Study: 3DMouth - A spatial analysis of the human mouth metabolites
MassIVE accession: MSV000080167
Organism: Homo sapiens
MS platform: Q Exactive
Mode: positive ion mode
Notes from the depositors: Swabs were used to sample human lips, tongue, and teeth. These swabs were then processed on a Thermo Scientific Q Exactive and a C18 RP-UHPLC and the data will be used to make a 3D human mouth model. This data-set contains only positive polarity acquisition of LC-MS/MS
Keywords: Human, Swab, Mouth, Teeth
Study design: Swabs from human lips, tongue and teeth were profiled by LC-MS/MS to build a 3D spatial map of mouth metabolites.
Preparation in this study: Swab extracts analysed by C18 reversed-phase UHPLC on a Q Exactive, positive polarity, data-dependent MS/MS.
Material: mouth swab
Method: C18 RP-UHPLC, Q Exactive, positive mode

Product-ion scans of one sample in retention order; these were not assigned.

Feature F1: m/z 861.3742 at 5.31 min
111.046 (I=25)
149.071 (I=40)
155.070 (I=100)
173.083 (I=33)
175.090 (I=11)
193.097 (I=32)
213.106 (I=10)
217.107 (I=37)
219.076 (I=43)
259.108 (I=41)
261.137 (I=11)
323.119 (I=12)
365.170 (I=26)
433.205 (I=24)

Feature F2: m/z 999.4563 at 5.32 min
111.044 (I=46)
129.055 (I=16)
149.072 (I=16)
155.072 (I=100)
173.081 (I=54)
185.084 (I=11)
193.097 (I=27)
217.107 (I=39)
231.117 (I=12)
259.108 (I=49)
365.170 (I=31)
401.180 (I=31)
433.214 (I=13)
617.293 (I=12)

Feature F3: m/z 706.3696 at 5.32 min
103.076 (I=20)
111.046 (I=30)
155.070 (I=100)
173.081 (I=54)
217.107 (I=49)
251.081 (I=34)
255.054 (I=18)
268.263 (I=17)
273.064 (I=54)
345.127 (I=17)
361.123 (I=12)
390.307 (I=15)
390.809 (I=13)
633.314 (I=19)

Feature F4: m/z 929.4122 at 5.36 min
83.050 (I=6)
111.044 (I=17)
155.070 (I=100)
156.073 (I=8)
173.081 (I=29)
217.107 (I=37)
219.076 (I=44)
220.079 (I=6)
261.133 (I=8)
281.113 (I=7)
325.139 (I=6)
389.180 (I=6)
433.206 (I=17)
649.306 (I=7)

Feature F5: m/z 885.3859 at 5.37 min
83.050 (I=6)
111.044 (I=16)
155.070 (I=100)
156.074 (I=9)
173.081 (I=35)
217.107 (I=36)
219.076 (I=44)
261.133 (I=10)
281.113 (I=6)
325.139 (I=7)
389.180 (I=11)
433.207 (I=12)
435.175 (I=6)
605.280 (I=6)

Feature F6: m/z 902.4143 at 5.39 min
111.044 (I=16)
155.070 (I=100)
156.074 (I=9)
173.081 (I=38)
217.107 (I=42)
219.076 (I=48)
261.133 (I=11)
281.113 (I=8)
325.140 (I=7)
389.180 (I=15)
433.207 (I=14)
435.175 (I=7)
605.281 (I=9)
885.387 (I=10)

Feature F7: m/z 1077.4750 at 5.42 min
111.044 (I=22)
149.071 (I=29)
155.070 (I=100)
156.074 (I=7)
173.081 (I=30)
175.087 (I=7)
193.097 (I=26)
213.102 (I=8)
217.107 (I=35)
219.076 (I=34)
259.108 (I=32)
323.113 (I=7)
365.170 (I=21)
433.206 (I=13)

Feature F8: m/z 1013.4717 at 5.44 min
83.051 (I=7)
111.046 (I=19)
155.073 (I=100)
156.076 (I=8)
173.084 (I=30)
193.100 (I=12)
217.111 (I=24)
231.117 (I=8)
241.101 (I=7)
259.112 (I=38)
303.140 (I=12)
361.116 (I=8)
433.207 (I=11)
1013.471 (I=7)

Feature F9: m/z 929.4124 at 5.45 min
83.050 (I=5)
111.044 (I=17)
155.070 (I=100)
156.074 (I=9)
173.081 (I=28)
217.107 (I=37)
219.076 (I=41)
261.133 (I=9)
281.113 (I=8)
325.139 (I=7)
389.180 (I=7)
433.207 (I=20)
435.173 (I=6)
649.306 (I=9)

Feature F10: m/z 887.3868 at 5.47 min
155.072 (I=1)
887.388 (I=100)

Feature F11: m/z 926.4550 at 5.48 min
83.050 (I=5)
111.044 (I=13)
127.075 (I=3)
129.055 (I=4)
155.070 (I=100)
156.073 (I=9)
173.081 (I=24)
217.107 (I=27)
261.133 (I=4)
389.180 (I=6)
433.206 (I=8)
865.405 (I=20)
866.409 (I=11)
909.432 (I=4)

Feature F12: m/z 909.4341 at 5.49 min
83.050 (I=7)
111.044 (I=16)
127.075 (I=5)
129.055 (I=4)
155.070 (I=100)
156.073 (I=9)
173.081 (I=25)
199.096 (I=3)
217.107 (I=24)
261.133 (I=6)
389.180 (I=5)
433.206 (I=7)
865.405 (I=4)
909.432 (I=4)

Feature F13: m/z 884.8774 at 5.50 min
83.050 (I=7)
111.044 (I=15)
155.070 (I=100)
156.074 (I=31)
157.075 (I=9)
173.081 (I=19)
217.107 (I=18)
218.110 (I=8)
251.080 (I=11)
273.064 (I=7)
452.180 (I=56)
452.681 (I=31)
453.183 (I=12)
867.411 (I=21)

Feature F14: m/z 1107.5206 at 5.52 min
155.070 (I=2)
156.075 (I=1)
173.082 (I=1)
738.631 (I=1)
1107.519 (I=100)

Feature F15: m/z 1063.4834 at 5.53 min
155.072 (I=3)
173.083 (I=1)
217.110 (I=1)
397.351 (I=1)
1063.492 (I=100)

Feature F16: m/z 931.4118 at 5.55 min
83.050 (I=1)
111.044 (I=2)
155.070 (I=8)
156.076 (I=1)
173.083 (I=2)
217.110 (I=3)
219.076 (I=2)
389.183 (I=1)
931.414 (I=100)

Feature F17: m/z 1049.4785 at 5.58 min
83.050 (I=8)
111.044 (I=34)
129.055 (I=12)
149.073 (I=6)
155.070 (I=100)
156.076 (I=6)
173.081 (I=37)
217.107 (I=27)
219.076 (I=8)
229.107 (I=9)
259.112 (I=5)
389.181 (I=7)
433.208 (I=9)
1049.480 (I=14)

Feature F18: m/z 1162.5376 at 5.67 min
83.051 (I=6)
111.044 (I=15)
155.070 (I=100)
156.074 (I=7)
173.081 (I=29)
217.107 (I=36)
219.076 (I=37)
261.133 (I=7)
281.113 (I=5)
325.139 (I=5)
389.180 (I=7)
433.207 (I=15)
435.175 (I=5)
649.305 (I=8)

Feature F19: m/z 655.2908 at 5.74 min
89.061 (I=4)
103.076 (I=12)
111.044 (I=9)
129.055 (I=4)
147.104 (I=3)
149.071 (I=6)
155.070 (I=33)
156.074 (I=4)
173.081 (I=12)
193.100 (I=3)
217.107 (I=8)
219.080 (I=5)
261.137 (I=3)
655.292 (I=100)

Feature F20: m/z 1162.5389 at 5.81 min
83.050 (I=6)
111.044 (I=16)
155.070 (I=100)
156.074 (I=8)
173.081 (I=27)
217.107 (I=33)
219.076 (I=38)
261.133 (I=7)
281.113 (I=6)
325.139 (I=7)
389.180 (I=6)
433.206 (I=16)
435.175 (I=5)
649.306 (I=9)

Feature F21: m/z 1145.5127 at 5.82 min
83.050 (I=6)
111.044 (I=17)
129.055 (I=5)
155.070 (I=100)
156.073 (I=8)
173.081 (I=27)
217.107 (I=33)
219.076 (I=38)
261.133 (I=7)
281.113 (I=5)
325.139 (I=6)
389.180 (I=6)
433.207 (I=13)
649.306 (I=7)

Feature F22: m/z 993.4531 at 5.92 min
83.050 (I=7)
111.044 (I=16)
127.075 (I=5)
129.055 (I=5)
155.070 (I=100)
156.073 (I=9)
173.081 (I=43)
174.084 (I=4)
217.107 (I=30)
345.154 (I=4)
389.180 (I=13)
433.206 (I=5)
605.280 (I=4)
993.450 (I=4)

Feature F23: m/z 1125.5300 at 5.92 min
83.050 (I=6)
111.044 (I=15)
113.060 (I=2)
127.075 (I=4)
129.055 (I=5)
155.070 (I=100)
156.074 (I=8)
173.081 (I=24)
199.096 (I=4)
217.107 (I=22)
218.110 (I=2)
261.133 (I=5)
389.180 (I=5)
433.207 (I=6)

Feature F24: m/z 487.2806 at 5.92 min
117.091 (I=3)
123.081 (I=100)
124.084 (I=9)
155.070 (I=11)
175.050 (I=13)
193.061 (I=50)
194.064 (I=5)
208.101 (I=2)
297.123 (I=9)
315.134 (I=31)
316.136 (I=7)
333.144 (I=4)
411.228 (I=33)
412.231 (I=12)

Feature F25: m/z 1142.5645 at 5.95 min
83.050 (I=6)
111.044 (I=15)
127.076 (I=4)
129.055 (I=4)
155.070 (I=100)
156.074 (I=8)
173.081 (I=25)
199.096 (I=4)
217.107 (I=25)
261.133 (I=5)
389.180 (I=6)
433.206 (I=7)
649.307 (I=3)
1125.531 (I=4)

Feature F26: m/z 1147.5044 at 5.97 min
89.061 (I=1)
91.923 (I=1)
111.045 (I=2)
129.056 (I=1)
155.072 (I=23)
156.076 (I=6)
173.081 (I=8)
174.085 (I=1)
217.110 (I=8)
218.112 (I=1)
219.080 (I=5)
433.212 (I=2)
560.244 (I=1)
1147.514 (I=100)

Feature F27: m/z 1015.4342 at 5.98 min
89.061 (I=2)
103.077 (I=5)
111.045 (I=2)
155.070 (I=25)
156.075 (I=2)
173.081 (I=9)
217.110 (I=5)
219.079 (I=1)
339.293 (I=2)
385.154 (I=1)
411.170 (I=1)
627.271 (I=2)
843.378 (I=2)
1015.435 (I=100)

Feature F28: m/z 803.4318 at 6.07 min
83.051 (I=2)
89.061 (I=3)
103.076 (I=11)
111.046 (I=5)
155.070 (I=19)
156.074 (I=2)
173.083 (I=7)
217.110 (I=6)
433.247 (I=5)
451.251 (I=16)
452.255 (I=4)
625.293 (I=18)
626.297 (I=6)
803.430 (I=100)

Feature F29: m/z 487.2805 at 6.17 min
83.086 (I=5)
123.081 (I=100)
124.084 (I=9)
175.050 (I=11)
193.061 (I=52)
194.064 (I=5)
297.123 (I=15)
298.126 (I=3)
315.134 (I=31)
316.137 (I=5)
355.165 (I=2)
371.196 (I=5)
411.228 (I=32)
412.231 (I=11)

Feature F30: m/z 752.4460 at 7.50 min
87.044 (I=4)
89.060 (I=12)
103.076 (I=100)
104.079 (I=5)
115.075 (I=5)
133.086 (I=7)
147.047 (I=10)
147.101 (I=29)
207.086 (I=5)
221.084 (I=6)
239.095 (I=31)
240.095 (I=7)
251.112 (I=4)
752.446 (I=9)

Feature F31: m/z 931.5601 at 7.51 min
103.076 (I=13)
147.102 (I=3)
155.070 (I=5)
621.396 (I=4)
639.408 (I=9)
640.411 (I=4)
701.360 (I=4)
787.470 (I=43)
788.474 (I=25)
789.478 (I=4)
813.451 (I=4)
831.461 (I=11)
832.467 (I=5)
931.553 (I=100)

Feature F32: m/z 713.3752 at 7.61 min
89.061 (I=1)
95.017 (I=1)
103.076 (I=6)
133.088 (I=1)
147.049 (I=1)
147.103 (I=1)
713.375 (I=100)

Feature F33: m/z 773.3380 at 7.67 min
89.061 (I=2)
91.058 (I=1)
95.016 (I=2)
103.076 (I=17)
104.080 (I=1)
133.086 (I=2)
147.047 (I=2)
147.102 (I=4)
155.070 (I=1)
301.059 (I=2)
302.060 (I=2)
303.057 (I=2)
344.976 (I=2)
773.340 (I=100)

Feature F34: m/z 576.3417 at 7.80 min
89.060 (I=4)
103.076 (I=100)
104.079 (I=5)
115.076 (I=4)
147.102 (I=28)
159.102 (I=4)
181.071 (I=7)
207.087 (I=15)
221.084 (I=4)
239.095 (I=18)
240.096 (I=5)
251.113 (I=11)
263.112 (I=4)
576.342 (I=6)

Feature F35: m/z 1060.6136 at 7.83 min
89.060 (I=3)
95.016 (I=3)
103.076 (I=100)
104.079 (I=5)
115.076 (I=3)
147.047 (I=7)
147.102 (I=27)
159.102 (I=4)
167.056 (I=3)
181.071 (I=7)
191.073 (I=3)
207.087 (I=10)
225.043 (I=9)
251.113 (I=6)

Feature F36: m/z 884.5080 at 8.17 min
89.060 (I=5)
91.058 (I=5)
95.016 (I=3)
103.076 (I=100)
104.079 (I=6)
147.047 (I=5)
147.102 (I=20)
181.071 (I=3)
207.087 (I=4)
225.043 (I=10)
227.025 (I=3)
251.113 (I=3)
293.160 (I=3)
311.098 (I=8)

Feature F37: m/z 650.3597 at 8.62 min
89.060 (I=4)
91.058 (I=4)
103.076 (I=100)
104.079 (I=5)
147.047 (I=3)
147.101 (I=24)
181.071 (I=4)
207.087 (I=7)
225.043 (I=20)
226.043 (I=3)
237.079 (I=12)
251.112 (I=4)
255.090 (I=5)
281.105 (I=4)

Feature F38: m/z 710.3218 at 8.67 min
89.060 (I=8)
91.058 (I=48)
103.076 (I=51)
147.101 (I=13)
268.978 (I=7)
285.009 (I=46)
286.009 (I=12)
303.020 (I=8)
309.278 (I=25)
355.069 (I=100)
356.070 (I=37)
357.068 (I=13)
373.080 (I=15)
374.081 (I=5)

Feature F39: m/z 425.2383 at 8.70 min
89.061 (I=2)
103.076 (I=100)
104.080 (I=5)
147.049 (I=2)
147.101 (I=15)
149.047 (I=3)
159.104 (I=2)
163.063 (I=6)
167.058 (I=7)
169.037 (I=3)
181.071 (I=23)
182.074 (I=3)
207.087 (I=15)
225.042 (I=4)

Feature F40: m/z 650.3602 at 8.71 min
89.060 (I=5)
91.058 (I=6)
103.076 (I=100)
104.079 (I=5)
147.047 (I=4)
147.102 (I=26)
181.071 (I=4)
207.087 (I=7)
225.043 (I=18)
237.079 (I=11)
251.112 (I=4)
255.090 (I=5)
281.105 (I=5)
650.360 (I=4)

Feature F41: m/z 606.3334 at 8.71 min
91.058 (I=4)
103.076 (I=100)
104.079 (I=5)
123.081 (I=4)
147.101 (I=33)
181.071 (I=6)
207.087 (I=10)
225.043 (I=17)
226.043 (I=3)
237.079 (I=17)
238.080 (I=4)
251.113 (I=3)
255.090 (I=8)
281.105 (I=7)

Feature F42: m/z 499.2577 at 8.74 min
89.060 (I=4)
91.058 (I=5)
103.076 (I=100)
104.079 (I=5)
147.047 (I=5)
147.102 (I=19)
223.063 (I=6)
225.043 (I=10)
237.079 (I=40)
238.080 (I=8)
249.080 (I=6)
255.090 (I=6)
281.106 (I=4)
299.061 (I=9)

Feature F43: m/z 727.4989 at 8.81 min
89.060 (I=2)
95.016 (I=1)
103.076 (I=14)
133.086 (I=1)
147.047 (I=1)
147.102 (I=3)
169.083 (I=1)
185.078 (I=1)
389.213 (I=2)
447.256 (I=100)
448.260 (I=26)
449.262 (I=3)
727.496 (I=16)

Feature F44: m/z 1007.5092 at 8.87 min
87.045 (I=2)
89.061 (I=7)
95.017 (I=4)
103.076 (I=62)
104.080 (I=3)
117.093 (I=2)
133.088 (I=4)
147.047 (I=4)
147.102 (I=14)
195.053 (I=2)
225.042 (I=3)
227.025 (I=2)
299.067 (I=2)
1007.507 (I=100)

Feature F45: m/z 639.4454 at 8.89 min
103.076 (I=6)
147.102 (I=1)
169.083 (I=1)
185.078 (I=1)
301.162 (I=1)
359.204 (I=100)
360.207 (I=19)
361.209 (I=2)
639.444 (I=18)

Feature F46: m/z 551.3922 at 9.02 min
103.076 (I=7)
147.102 (I=1)
271.151 (I=100)
272.155 (I=15)
551.394 (I=16)

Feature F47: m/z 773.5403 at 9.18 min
89.060 (I=1)
103.076 (I=10)
111.042 (I=1)
147.101 (I=2)
433.241 (I=2)
491.283 (I=100)
492.286 (I=27)
493.288 (I=2)
773.538 (I=15)

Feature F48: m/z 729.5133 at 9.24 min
89.060 (I=2)
103.076 (I=10)
147.101 (I=2)
185.079 (I=1)
389.214 (I=2)
447.256 (I=100)
448.259 (I=24)
449.262 (I=3)
729.511 (I=18)

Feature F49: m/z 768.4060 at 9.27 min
89.060 (I=4)
103.076 (I=100)
104.079 (I=5)
147.047 (I=8)
147.102 (I=28)
149.045 (I=4)
167.055 (I=13)
191.073 (I=3)
225.043 (I=5)
237.079 (I=6)
299.061 (I=13)
300.062 (I=4)
311.097 (I=4)
768.403 (I=5)

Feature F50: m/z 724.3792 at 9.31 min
89.060 (I=3)
103.076 (I=100)
104.079 (I=5)
147.101 (I=27)
149.045 (I=3)
167.055 (I=10)
181.071 (I=3)
207.087 (I=5)
225.043 (I=4)
237.079 (I=8)
299.061 (I=11)
300.062 (I=3)
311.097 (I=6)
724.376 (I=3)

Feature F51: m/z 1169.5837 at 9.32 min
87.045 (I=2)
89.061 (I=3)
91.059 (I=1)
103.076 (I=34)
104.079 (I=3)
117.092 (I=1)
133.088 (I=2)
147.049 (I=2)
147.102 (I=8)
191.076 (I=1)
225.045 (I=1)
255.231 (I=6)
309.279 (I=4)
1169.578 (I=100)

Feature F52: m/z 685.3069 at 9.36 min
89.060 (I=1)
95.016 (I=1)
103.076 (I=9)
104.079 (I=1)
133.086 (I=1)
147.047 (I=1)
147.103 (I=2)
309.278 (I=1)
403.230 (I=9)
404.234 (I=2)
685.307 (I=100)

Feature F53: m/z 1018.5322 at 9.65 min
87.045 (I=6)
89.061 (I=11)
91.058 (I=7)
95.016 (I=5)
103.076 (I=100)
104.079 (I=4)
115.076 (I=5)
117.091 (I=4)
133.086 (I=6)
147.047 (I=9)
147.102 (I=25)
167.055 (I=8)
239.095 (I=18)
299.061 (I=10)

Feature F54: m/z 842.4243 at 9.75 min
89.060 (I=4)
91.058 (I=5)
95.016 (I=4)
103.076 (I=100)
104.079 (I=4)
147.047 (I=9)
147.102 (I=24)
167.055 (I=6)
191.073 (I=3)
225.043 (I=4)
237.079 (I=6)
239.095 (I=14)
299.061 (I=9)
311.097 (I=3)

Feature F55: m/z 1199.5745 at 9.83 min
87.045 (I=3)
89.061 (I=8)
91.058 (I=3)
95.017 (I=5)
103.076 (I=96)
104.080 (I=6)
112.089 (I=3)
115.076 (I=2)
117.093 (I=2)
133.087 (I=4)
147.049 (I=5)
147.103 (I=25)
225.046 (I=4)
1199.572 (I=100)

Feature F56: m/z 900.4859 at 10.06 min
87.045 (I=4)
89.061 (I=11)
91.058 (I=5)
95.016 (I=7)
103.076 (I=100)
104.079 (I=5)
115.077 (I=3)
133.086 (I=6)
147.049 (I=7)
147.103 (I=20)
167.055 (I=3)
191.073 (I=3)
225.043 (I=5)
299.062 (I=4)

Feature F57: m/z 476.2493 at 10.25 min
85.077 (I=3)
111.045 (I=10)
112.088 (I=3)
120.931 (I=3)
129.056 (I=4)
155.070 (I=100)
156.075 (I=5)
173.081 (I=27)
217.110 (I=21)
389.188 (I=14)
426.411 (I=3)
433.207 (I=75)
434.218 (I=15)
476.252 (I=3)

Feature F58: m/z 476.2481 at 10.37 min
83.050 (I=4)
85.077 (I=3)
89.061 (I=3)
111.045 (I=10)
112.088 (I=5)
127.076 (I=4)
155.070 (I=100)
156.075 (I=5)
173.081 (I=27)
217.107 (I=20)
345.160 (I=4)
389.188 (I=11)
433.207 (I=66)
434.218 (I=11)

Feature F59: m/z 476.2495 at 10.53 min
83.050 (I=4)
90.977 (I=3)
111.046 (I=11)
112.088 (I=3)
155.070 (I=100)
156.075 (I=3)
160.070 (I=3)
173.081 (I=21)
199.102 (I=3)
217.111 (I=15)
345.158 (I=3)
389.187 (I=11)
433.208 (I=57)
434.212 (I=18)

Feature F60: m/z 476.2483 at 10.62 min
83.050 (I=4)
111.045 (I=6)
112.088 (I=3)
113.001 (I=3)
136.091 (I=3)
155.070 (I=100)
156.075 (I=4)
173.081 (I=21)
217.107 (I=19)
345.160 (I=4)
389.184 (I=9)
421.936 (I=3)
433.206 (I=53)
434.210 (I=18)

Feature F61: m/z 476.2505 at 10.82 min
90.977 (I=31)
111.045 (I=9)
140.141 (I=4)
155.070 (I=100)
158.966 (I=4)
173.083 (I=23)
184.891 (I=7)
217.110 (I=21)
345.158 (I=4)
347.399 (I=4)
389.187 (I=17)
433.206 (I=84)
434.218 (I=20)
436.247 (I=4)

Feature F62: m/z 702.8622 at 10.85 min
90.977 (I=42)
103.077 (I=5)
158.964 (I=48)
159.969 (I=2)
184.076 (I=2)
226.951 (I=100)
227.955 (I=3)
228.958 (I=2)
255.237 (I=2)
294.939 (I=7)
362.926 (I=20)
430.913 (I=5)

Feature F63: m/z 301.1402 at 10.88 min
80.949 (I=42)
82.946 (I=14)
88.077 (I=13)
90.977 (I=23)
96.923 (I=14)
107.968 (I=18)
110.072 (I=19)
162.909 (I=17)
217.123 (I=41)
239.889 (I=20)
269.898 (I=72)
284.297 (I=13)
297.895 (I=44)
301.139 (I=100)

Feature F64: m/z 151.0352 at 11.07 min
88.005 (I=100)
89.002 (I=12)
97.010 (I=56)
100.015 (I=17)
100.025 (I=34)
105.004 (I=21)
107.960 (I=14)
111.080 (I=15)
111.969 (I=13)
115.964 (I=18)
118.035 (I=14)
128.019 (I=69)
133.975 (I=13)
146.030 (I=15)

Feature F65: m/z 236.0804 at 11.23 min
84.960 (I=11)
113.965 (I=7)
155.070 (I=40)
163.030 (I=19)
169.933 (I=18)
183.912 (I=18)
201.923 (I=24)
203.938 (I=19)
213.923 (I=100)
214.086 (I=19)
214.926 (I=7)
219.937 (I=10)
231.933 (I=18)
236.081 (I=56)

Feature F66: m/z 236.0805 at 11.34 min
84.961 (I=7)
113.964 (I=11)
155.070 (I=22)
163.030 (I=9)
169.933 (I=20)
183.912 (I=18)
201.923 (I=21)
203.939 (I=20)
213.922 (I=100)
214.926 (I=7)
219.933 (I=10)
226.897 (I=10)
231.933 (I=16)
236.080 (I=27)

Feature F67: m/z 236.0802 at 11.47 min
113.965 (I=5)
155.072 (I=14)
163.030 (I=7)
169.933 (I=21)
183.915 (I=19)
185.930 (I=7)
201.923 (I=20)
203.938 (I=19)
213.922 (I=100)
214.089 (I=6)
214.923 (I=7)
219.934 (I=9)
231.933 (I=19)
236.084 (I=21)

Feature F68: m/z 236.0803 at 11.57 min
84.961 (I=4)
155.072 (I=13)
163.030 (I=5)
169.933 (I=19)
183.912 (I=21)
185.931 (I=4)
193.099 (I=2)
201.923 (I=25)
203.938 (I=21)
213.923 (I=100)
214.089 (I=5)
214.926 (I=8)
219.933 (I=11)
231.937 (I=16)

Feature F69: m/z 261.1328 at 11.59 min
83.051 (I=9)
84.960 (I=39)
102.972 (I=8)
111.046 (I=22)
129.056 (I=9)
155.070 (I=100)
173.081 (I=40)
224.902 (I=18)
237.908 (I=46)
239.888 (I=7)
255.922 (I=8)
256.856 (I=22)
256.889 (I=21)
261.132 (I=62)

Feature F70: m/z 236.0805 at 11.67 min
84.961 (I=4)
155.070 (I=14)
163.030 (I=7)
169.933 (I=18)
183.915 (I=20)
185.930 (I=5)
201.923 (I=24)
203.941 (I=18)
213.922 (I=100)
214.086 (I=7)
214.926 (I=8)
219.933 (I=9)
231.933 (I=19)
236.080 (I=20)

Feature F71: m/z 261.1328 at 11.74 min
83.050 (I=7)
84.960 (I=30)
111.046 (I=22)
127.077 (I=6)
149.025 (I=9)
155.070 (I=100)
173.083 (I=32)
217.109 (I=6)
224.901 (I=6)
237.909 (I=39)
239.891 (I=6)
255.922 (I=16)
256.887 (I=15)
261.132 (I=63)

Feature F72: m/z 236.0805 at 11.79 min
84.961 (I=5)
155.072 (I=16)
163.028 (I=7)
169.933 (I=22)
183.912 (I=19)
185.930 (I=6)
201.923 (I=24)
203.938 (I=20)
213.922 (I=100)
214.088 (I=5)
214.927 (I=7)
219.933 (I=12)
231.937 (I=17)
236.080 (I=18)

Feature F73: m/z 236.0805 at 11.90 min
84.961 (I=5)
155.070 (I=15)
163.030 (I=8)
169.933 (I=18)
183.912 (I=20)
185.931 (I=4)
201.923 (I=24)
203.939 (I=20)
213.922 (I=100)
214.088 (I=4)
214.927 (I=8)
219.934 (I=10)
231.933 (I=21)
236.084 (I=23)

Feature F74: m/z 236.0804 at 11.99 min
84.961 (I=4)
155.072 (I=13)
163.030 (I=6)
169.933 (I=16)
177.057 (I=5)
183.912 (I=19)
201.923 (I=23)
203.939 (I=20)
213.923 (I=100)
214.089 (I=5)
214.927 (I=9)
219.933 (I=9)
231.934 (I=18)
236.080 (I=21)
